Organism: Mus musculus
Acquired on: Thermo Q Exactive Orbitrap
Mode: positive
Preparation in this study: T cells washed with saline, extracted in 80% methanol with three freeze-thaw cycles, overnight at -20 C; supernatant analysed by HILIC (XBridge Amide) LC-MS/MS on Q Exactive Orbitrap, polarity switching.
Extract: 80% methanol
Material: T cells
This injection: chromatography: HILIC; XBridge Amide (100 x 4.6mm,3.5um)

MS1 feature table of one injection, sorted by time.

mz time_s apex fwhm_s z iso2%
654.3309 173 1.4e7 8 1 8
83.0604 173 8.7e6 8 - -
675.2591 173 7.7e5 8 1 -
166.0862 178 6.6e6 15 - -
680.4784 178 1.3e6 15 1 12
670.3260 178 9.6e5 7 1 -
409.2806 182 2.7e6 7 1 -
502.3163 182 1.2e6 7 - -
392.2542 182 7.7e5 7 - -
441.7878 182 7.5e5 8 2 -
393.2858 183 3.4e8 8 1 3
768.5363 183 4.2e7 8 1 13
376.2588 183 3.4e7 8 1 3
414.2150 183 6.4e6 25 1 -
789.4658 183 3.5e6 8 1 16
538.5198 183 3.0e6 10 1 6
85.3922 183 1.7e6 8 - -
398.2410 183 1.7e6 13 - -
773.4919 183 1.5e6 8 1 -
493.3387 183 9.4e5 8 1 -
85.3907 183 9.1e5 8 - -
393.3127 185 2.1e6 8 - -
766.5576 185 1.8e6 10 1 -
507.3542 185 1.7e6 8 1 -
393.3073 185 1.5e6 7 - -
434.3125 185 1.5e6 12 1 -
751.5089 185 1.0e6 7 1 -
98.3202 185 9.0e5 8 - -
393.3203 185 8.4e5 8 - -
599.3902 187 1.6e6 8 1 -
235.1187 187 1.0e6 132 - -
432.2379 188 1.8e7 7 1 3
453.1673 188 4.9e6 7 1 -
86.0964 188 2.4e6 17 - -
416.2132 188 9.7e5 8 1 16
372.2930 188 8.0e5 5 - -
479.3589 190 1.1e6 8 1 -
217.1547 190 1.0e6 7 - -
818.4096 190 7.5e5 5 - -
556.4414 190 7.3e5 7 - -
